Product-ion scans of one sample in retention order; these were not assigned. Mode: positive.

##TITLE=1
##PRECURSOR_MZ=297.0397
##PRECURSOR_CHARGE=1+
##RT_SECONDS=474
m/z	Intensity
80.948	33
85.076	43
113.071	763
137.068	34
171.021	463
186.009	37
187.016	342
189.032	249
201.072	235
205.027	72
212.048	78
215.011	1000
228.020	348
229.027	36
230.035	47
232.025	34
233.022	464
233.900	45
251.036	46
256.037	145
256.264	51
274.025	188
END

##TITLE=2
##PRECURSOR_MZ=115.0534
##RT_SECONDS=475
m/z	Intensity
56.050	143
58.065	1000
87.092	680
END

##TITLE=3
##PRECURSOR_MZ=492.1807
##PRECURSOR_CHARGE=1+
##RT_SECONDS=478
m/z	Intensity
134.054	59
191.039	73
212.012	66
218.060	92
219.067	88
232.076	549
233.083	147
246.091	364
247.099	75
288.136	68
311.025	117
355.151	225
367.085	134
405.122	87
423.133	868
428.139	1000
446.150	858
451.155	88
478.366	77
END

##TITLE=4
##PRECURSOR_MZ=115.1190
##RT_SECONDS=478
m/z	Intensity
56.050	135
58.065	1000
87.092	643
END

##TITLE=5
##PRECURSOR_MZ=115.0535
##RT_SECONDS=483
m/z	Intensity
56.050	135
58.065	1000
87.092	619
END

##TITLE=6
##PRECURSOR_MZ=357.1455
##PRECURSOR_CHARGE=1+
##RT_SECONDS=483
m/z	Intensity
57.075	105
63.946	87
113.071	899
251.865	175
269.900	154
292.913	245
304.951	211
305.956	123
310.901	189
315.228	1000
316.233	254
357.148	193
END

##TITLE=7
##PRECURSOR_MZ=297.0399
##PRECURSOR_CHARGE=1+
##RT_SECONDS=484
m/z	Intensity
85.076	26
113.071	714
171.021	516
183.994	17
186.009	28
187.016	328
189.032	250
201.072	104
202.004	17
205.027	65
212.048	76
215.011	1000
228.020	307
228.041	29
229.027	32
230.035	42
233.022	479
233.899	32
251.035	36
256.037	130
256.263	46
274.025	160
END

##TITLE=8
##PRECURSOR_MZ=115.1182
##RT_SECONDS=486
m/z	Intensity
56.050	127
58.065	1000
87.092	667
END

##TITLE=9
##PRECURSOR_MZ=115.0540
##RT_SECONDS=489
m/z	Intensity
56.050	137
58.065	1000
87.092	617
END

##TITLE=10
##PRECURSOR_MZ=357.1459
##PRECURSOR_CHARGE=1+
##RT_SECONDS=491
m/z	Intensity
74.014	150
80.948	267
99.049	152
113.071	1000
140.025	143
185.939	153
193.906	150
275.821	155
306.952	181
310.897	160
END

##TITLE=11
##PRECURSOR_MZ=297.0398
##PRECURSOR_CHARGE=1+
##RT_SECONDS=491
m/z	Intensity
80.948	14
85.076	29
99.055	16
113.071	675
170.025	27
171.021	511
186.008	31
187.016	379
189.032	282
201.072	66
205.027	92
212.048	73
215.011	1000
228.020	219
228.042	27
229.027	15
230.035	41
233.022	517
233.900	14
256.038	129
256.262	48
274.025	106
END

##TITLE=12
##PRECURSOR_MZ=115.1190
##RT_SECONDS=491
m/z	Intensity
56.050	134
58.065	1000
87.092	662
END

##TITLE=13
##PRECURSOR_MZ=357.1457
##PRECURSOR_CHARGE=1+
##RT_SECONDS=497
m/z	Intensity
60.924	133
74.914	195
80.948	705
113.071	1000
357.149	237
END

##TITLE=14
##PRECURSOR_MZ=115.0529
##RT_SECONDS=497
m/z	Intensity
56.050	130
58.065	1000
87.092	639
END

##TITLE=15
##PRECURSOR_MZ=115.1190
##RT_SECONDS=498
m/z	Intensity
56.050	140
58.065	1000
87.092	667
END

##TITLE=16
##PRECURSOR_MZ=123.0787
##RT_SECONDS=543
m/z	Intensity
81.045	40
82.053	1000
83.060	15
95.060	15
123.079	67
END

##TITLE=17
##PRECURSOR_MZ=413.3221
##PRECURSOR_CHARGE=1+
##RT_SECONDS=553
m/z	Intensity
71.105	11
90.976	11
98.085	13
118.965	13
125.932	12
241.140	12
286.932	12
287.046	15
308.684	12
322.288	14
371.163	283
372.165	193
384.342	14
413.324	1000
END

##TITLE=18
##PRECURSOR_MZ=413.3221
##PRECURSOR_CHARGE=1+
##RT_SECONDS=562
m/z	Intensity
90.976	12
96.936	14
102.879	12
190.844	13
278.175	16
311.235	13
371.162	279
372.166	176
405.761	14
413.324	1000
END

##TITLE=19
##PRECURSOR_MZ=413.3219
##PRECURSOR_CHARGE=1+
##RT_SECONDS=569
m/z	Intensity
90.977	27
371.162	181
372.167	121
413.324	1000
END

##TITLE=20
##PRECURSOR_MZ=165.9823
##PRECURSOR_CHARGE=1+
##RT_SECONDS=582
m/z	Intensity
66.016	12
82.040	11
83.024	36
83.061	49
83.930	12
101.941	13
122.071	49
123.066	43
124.050	17
124.074	45
124.087	360
124.956	14
125.071	15
125.090	13
142.967	1000
148.087	21
165.983	136
END

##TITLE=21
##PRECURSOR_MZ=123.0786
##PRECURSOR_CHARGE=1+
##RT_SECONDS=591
m/z	Intensity
81.045	55
82.053	1000
83.060	20
95.060	26
123.080	50
END

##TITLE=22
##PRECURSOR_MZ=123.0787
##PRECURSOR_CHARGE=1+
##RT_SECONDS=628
m/z	Intensity
54.034	12
81.045	59
82.053	1000
95.060	16
123.079	48
END

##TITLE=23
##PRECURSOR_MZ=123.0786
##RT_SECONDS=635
m/z	Intensity
54.034	13
81.045	37
82.052	1000
83.060	11
95.060	17
123.079	58
END

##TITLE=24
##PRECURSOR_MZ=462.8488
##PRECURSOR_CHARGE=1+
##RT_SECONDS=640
m/z	Intensity
75.100	50
90.977	1000
95.893	54
122.925	258
158.964	624
END

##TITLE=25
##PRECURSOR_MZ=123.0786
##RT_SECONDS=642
m/z	Intensity
54.034	22
81.045	65
82.052	1000
83.060	22
95.060	33
123.079	48
END

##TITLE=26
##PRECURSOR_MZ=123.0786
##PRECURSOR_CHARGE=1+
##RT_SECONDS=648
m/z	Intensity
54.034	15
81.045	49
82.053	1000
83.060	17
95.060	19
123.079	55
END

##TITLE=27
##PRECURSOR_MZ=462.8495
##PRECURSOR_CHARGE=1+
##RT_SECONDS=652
m/z	Intensity
89.099	53
90.977	1000
122.925	118
158.964	670
247.291	60
321.038	65
369.952	65
421.401	66
END

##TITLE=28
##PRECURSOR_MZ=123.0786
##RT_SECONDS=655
m/z	Intensity
81.045	42
82.053	1000
83.060	14
123.079	43
END

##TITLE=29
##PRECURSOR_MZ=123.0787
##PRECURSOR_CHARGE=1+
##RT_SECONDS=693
m/z	Intensity
54.034	26
81.045	79
82.053	1000
83.060	11
95.060	28
123.075	26
123.079	37
END

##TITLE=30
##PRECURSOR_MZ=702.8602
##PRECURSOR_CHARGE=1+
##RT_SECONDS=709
m/z	Intensity
90.977	175
158.964	343
226.951	1000
362.927	11
END

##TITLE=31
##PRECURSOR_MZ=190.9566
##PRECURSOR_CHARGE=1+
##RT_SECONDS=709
m/z	Intensity
67.030	19
106.905	21
107.967	30
108.904	988
149.082	182
149.931	1000
167.941	133
190.958	70
END

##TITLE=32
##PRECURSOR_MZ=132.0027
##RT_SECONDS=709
m/z	Intensity
62.982	12
73.029	14
74.060	143
75.100	14
82.029	10
88.004	64
88.112	15
89.116	25
90.977	1000
97.010	51
98.007	19
105.045	18
END

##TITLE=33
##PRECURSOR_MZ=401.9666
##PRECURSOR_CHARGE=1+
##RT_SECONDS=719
m/z	Intensity
113.071	219
171.022	195
187.016	149
189.032	133
205.026	47
212.048	34
213.016	29
215.011	1000
228.043	10
231.027	12
233.022	559
254.889	11
256.038	159
264.873	83
282.883	54
283.264	28
END

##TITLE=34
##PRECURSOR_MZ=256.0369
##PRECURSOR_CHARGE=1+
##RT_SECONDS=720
m/z	Intensity
85.076	40
113.071	619
170.025	55
171.021	1000
173.001	21
187.016	532
189.032	515
205.027	117
212.048	83
214.013	14
215.011	549
228.043	19
233.022	269
256.038	42
END

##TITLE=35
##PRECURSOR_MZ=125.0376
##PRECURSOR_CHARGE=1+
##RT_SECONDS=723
m/z	Intensity
56.050	14
59.961	13
60.958	426
72.009	79
80.016	11
81.014	969
83.015	11
83.060	135
84.011	17
84.946	60
84.960	29
87.014	12
90.020	1000
99.025	68
101.025	45
102.022	122
102.956	42
104.031	13
107.060	12
113.036	12
120.033	41
END

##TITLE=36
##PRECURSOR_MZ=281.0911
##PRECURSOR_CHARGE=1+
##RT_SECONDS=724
m/z	Intensity
84.960	189
102.970	26
171.044	21
189.054	31
199.039	471
217.049	1000
235.060	98
240.065	116
END

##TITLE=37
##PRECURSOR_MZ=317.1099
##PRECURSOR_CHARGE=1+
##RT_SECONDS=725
m/z	Intensity
84.960	108
88.952	175
196.906	107
203.032	387
208.906	80
209.875	89
211.872	93
214.917	69
217.050	89
221.042	1000
224.901	129
226.917	193
239.052	98
239.887	83
241.883	127
244.058	126
252.874	168
252.896	196
269.897	116
270.906	220
271.893	109
294.909	89
END

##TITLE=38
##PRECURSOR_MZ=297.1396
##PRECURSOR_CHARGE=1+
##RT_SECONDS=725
m/z	Intensity
113.071	556
170.024	96
171.021	241
173.077	80
183.061	85
187.016	166
189.032	121
191.087	53
201.072	1000
214.015	83
215.011	473
219.082	98
224.088	119
228.019	352
232.026	63
232.927	199
233.021	212
234.040	87
250.938	108
256.038	54
274.025	135
297.140	55
END

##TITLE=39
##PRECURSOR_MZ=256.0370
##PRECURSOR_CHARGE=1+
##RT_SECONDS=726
m/z	Intensity
85.076	49
113.071	691
132.903	13
170.025	415
171.021	1000
173.001	32
186.019	38
187.016	624
188.035	80
189.032	571
191.012	14
205.027	143
212.048	97
214.013	84
215.011	555
228.043	28
232.025	103
233.022	308
256.037	51
END

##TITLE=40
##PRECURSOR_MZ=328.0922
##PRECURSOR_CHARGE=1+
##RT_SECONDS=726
m/z	Intensity
118.967	210
170.025	1000
186.019	224
188.035	178
211.051	67
214.014	868
230.868	96
232.025	697
235.896	496
240.874	149
245.880	268
253.906	66
255.041	156
258.912	73
262.895	122
263.892	986
264.872	71
264.893	67
281.888	65
282.848	122
282.884	92
286.908	129
END

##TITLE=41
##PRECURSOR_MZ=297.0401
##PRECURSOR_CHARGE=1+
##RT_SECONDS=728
m/z	Intensity
113.071	1000
170.025	160
171.021	497
187.016	326
189.032	236
201.072	854
205.027	86
214.016	116
214.976	133
215.011	896
219.082	78
224.088	90
228.020	589
229.027	77
230.035	84
232.026	103
232.927	242
232.986	87
233.022	385
250.938	133
256.037	111
274.025	285
END

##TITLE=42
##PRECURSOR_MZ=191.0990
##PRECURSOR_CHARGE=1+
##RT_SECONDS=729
m/z	Intensity
51.940	13
67.935	60
68.943	29
85.945	22
105.963	1000
111.948	15
118.943	28
119.951	19
123.973	14
126.972	154
128.019	37
128.951	31
128.964	19
131.951	17
140.951	235
141.959	44
142.967	18
144.982	54
146.974	65
149.953	368
167.963	203
167.997	24
END

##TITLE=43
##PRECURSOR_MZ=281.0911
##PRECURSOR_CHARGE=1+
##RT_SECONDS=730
m/z	Intensity
84.960	177
102.970	30
171.044	17
189.054	34
199.039	429
217.049	1000
235.060	91
240.065	136
END

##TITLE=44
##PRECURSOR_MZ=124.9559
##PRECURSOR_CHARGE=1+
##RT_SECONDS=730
m/z	Intensity
59.961	10
60.958	344
63.004	10
72.009	123
79.054	12
81.014	1000
81.070	10
83.060	64
83.930	22
84.044	18
90.020	765
97.065	20
99.025	35
101.025	16
102.022	56
END

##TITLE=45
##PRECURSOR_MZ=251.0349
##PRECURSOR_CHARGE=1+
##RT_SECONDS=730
m/z	Intensity
113.071	1000
115.087	46
123.974	41
137.069	96
154.067	39
168.917	43
169.026	99
170.985	41
173.001	155
185.021	38
186.010	43
186.928	146
187.016	40
187.037	41
191.011	100
200.996	44
203.881	140
204.881	43
204.928	115
226.897	144
227.945	88
228.019	42
END

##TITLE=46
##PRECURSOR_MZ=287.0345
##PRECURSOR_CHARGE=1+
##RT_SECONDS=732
m/z	Intensity
113.071	32
149.012	17
155.975	10
203.986	20
204.982	436
217.049	30
221.996	55
222.993	1000
235.895	13
240.939	13
246.009	138
END

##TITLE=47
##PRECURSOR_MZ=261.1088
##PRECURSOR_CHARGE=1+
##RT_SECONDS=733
m/z	Intensity
90.977	137
113.071	1000
134.956	180
150.951	404
155.013	113
155.974	134
172.952	150
173.023	731
178.946	709
187.016	166
191.012	306
191.033	115
192.962	319
193.969	98
196.919	151
196.957	566
199.040	125
201.072	408
217.050	461
219.973	148
237.962	105
261.107	843
END

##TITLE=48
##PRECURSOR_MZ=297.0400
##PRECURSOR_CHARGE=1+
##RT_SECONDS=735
m/z	Intensity
85.076	28
113.071	750
170.025	29
171.021	512
183.062	27
187.016	342
189.032	267
201.072	338
205.027	74
212.048	73
214.974	102
215.011	1000
219.083	31
224.088	35
228.020	268
229.027	34
230.035	37
231.899	32
232.986	76
233.022	471
256.037	117
274.025	138
END

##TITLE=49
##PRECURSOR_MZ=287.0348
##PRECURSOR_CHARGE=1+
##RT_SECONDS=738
m/z	Intensity
113.071	27
204.983	413
217.049	20
221.996	32
222.993	1000
235.895	27
240.939	17
246.009	139
END

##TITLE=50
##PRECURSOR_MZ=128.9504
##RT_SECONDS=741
m/z	Intensity
58.065	16
76.001	16
77.001	51
84.015	22
85.007	692
86.006	1000
88.076	91
93.020	22
94.012	177
95.012	192
97.015	72
108.023	53
109.023	51
111.968	495
112.100	14
122.019	36
END

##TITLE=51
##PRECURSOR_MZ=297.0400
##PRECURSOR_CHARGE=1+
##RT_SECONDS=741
m/z	Intensity
113.071	645
171.021	492
187.016	321
189.032	261
201.072	247
205.027	85
208.883	34
212.048	68
213.889	42
214.974	80
215.011	1000
219.082	28
224.088	25
228.020	239
229.027	27
230.035	45
231.899	138
232.900	63
232.987	55
233.022	490
256.038	84
274.025	103
END

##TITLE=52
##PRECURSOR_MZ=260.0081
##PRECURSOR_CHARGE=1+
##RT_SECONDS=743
m/z	Intensity
113.071	1000
114.079	270
115.980	30
136.932	16
149.012	36
155.975	93
170.986	28
172.953	27
173.001	32
173.024	97
177.007	121
187.017	21
188.024	197
191.012	73
207.875	19
208.014	30
211.042	18
214.004	21
218.971	20
225.886	34
239.869	16
256.906	21
END

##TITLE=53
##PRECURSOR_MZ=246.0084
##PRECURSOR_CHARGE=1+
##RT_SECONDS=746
m/z	Intensity
113.071	68
113.964	24
128.951	76
146.961	46
162.974	23
176.972	353
180.955	92
180.984	50
186.009	215
193.003	111
194.983	131
195.071	58
203.904	51
204.019	184
204.983	408
205.055	110
217.998	28
222.029	131
222.993	1000
223.067	414
228.232	23
246.009	108
END

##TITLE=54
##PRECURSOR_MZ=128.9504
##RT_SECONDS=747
m/z	Intensity
58.065	11
77.001	54
84.015	26
85.007	469
86.006	1000
88.076	85
93.020	30
94.012	137
95.012	212
97.015	37
108.023	32
109.022	40
111.968	496
122.020	48
END

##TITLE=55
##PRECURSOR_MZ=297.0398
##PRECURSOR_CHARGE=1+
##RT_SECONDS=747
m/z	Intensity
85.076	23
113.071	617
115.087	34
171.021	500
187.016	357
189.032	280
201.072	242
205.027	97
212.048	56
214.974	59
215.011	1000
219.082	19
228.020	160
228.042	20
229.027	20
230.035	26
231.899	73
232.900	20
232.987	47
233.022	451
256.037	106
274.025	58
END

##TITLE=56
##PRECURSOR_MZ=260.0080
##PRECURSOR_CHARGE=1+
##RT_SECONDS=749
m/z	Intensity
85.076	18
113.071	1000
114.079	206
115.087	18
115.979	51
131.002	18
149.012	67
155.974	41
170.985	23
173.001	29
173.024	28
177.007	90
178.011	17
187.017	61
188.024	196
191.011	62
202.003	24
205.027	18
208.014	48
215.012	20
225.886	26
233.020	17
END

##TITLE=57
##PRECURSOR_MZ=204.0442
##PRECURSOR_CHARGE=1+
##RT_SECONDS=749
m/z	Intensity
111.968	78
113.071	35
113.964	78
121.958	383
125.003	28
129.979	30
131.974	28
133.007	50
139.968	65
139.982	42
144.081	29
145.008	344
151.018	91
151.052	28
160.057	31
163.018	1000
181.029	451
183.111	26
186.034	37
192.116	123
193.116	25
204.043	30
END

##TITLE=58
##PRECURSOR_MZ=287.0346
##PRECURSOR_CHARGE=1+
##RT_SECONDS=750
m/z	Intensity
113.071	28
149.012	14
204.982	408
221.996	19
222.993	1000
246.009	104
END

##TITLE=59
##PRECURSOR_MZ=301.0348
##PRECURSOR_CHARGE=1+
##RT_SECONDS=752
m/z	Intensity
113.071	1000
114.079	290
115.979	32
170.985	48
173.001	23
187.016	240
188.024	324
190.004	28
191.011	30
197.891	47
202.004	61
205.027	77
208.014	58
214.003	50
215.901	45
220.014	40
226.893	37
235.870	29
236.878	90
253.880	119
254.887	104
260.009	149
END

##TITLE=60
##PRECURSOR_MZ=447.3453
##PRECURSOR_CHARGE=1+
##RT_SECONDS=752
m/z	Intensity
73.078	45
75.987	43
113.071	96
190.812	53
242.164	50
289.930	51
304.951	587
307.939	111
321.954	1000
322.960	164
349.949	230
END

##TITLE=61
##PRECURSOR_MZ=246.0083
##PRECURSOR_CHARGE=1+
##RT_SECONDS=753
m/z	Intensity
90.948	26
113.071	100
128.951	69
132.982	22
146.962	53
166.988	47
176.972	376
180.955	54
186.009	306
187.011	48
193.003	201
194.983	132
195.072	45
203.904	91
204.019	243
204.983	440
205.055	87
217.999	42
222.030	219
222.993	1000
223.066	285
246.009	130
END

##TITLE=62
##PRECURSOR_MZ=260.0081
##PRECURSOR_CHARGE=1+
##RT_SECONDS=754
m/z	Intensity
85.076	16
113.071	1000
114.079	229
131.002	24
149.012	73
155.975	16
170.985	25
173.001	70
173.023	59
177.007	86
187.017	46
188.024	185
190.987	14
191.011	58
195.018	22
196.932	21
202.004	23
205.027	16
208.014	69
214.002	16
215.012	25
220.013	14
END

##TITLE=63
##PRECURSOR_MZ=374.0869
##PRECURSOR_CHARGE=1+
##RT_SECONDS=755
m/z	Intensity
113.071	514
114.079	149
187.016	467
188.024	212
197.890	64
202.004	58
205.027	146
208.014	50
214.004	48
215.011	83
215.901	84
225.886	47
235.870	106
236.879	112
248.045	55
253.880	1000
254.887	106
260.009	377
276.896	154
279.896	589
284.092	85
307.938	53
END

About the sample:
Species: Nasua nasua
MS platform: Q Exactive
Sample: method: LC-MS/MS, Q Exactive, DDA; material: feces; extract: 50% methanol
Study: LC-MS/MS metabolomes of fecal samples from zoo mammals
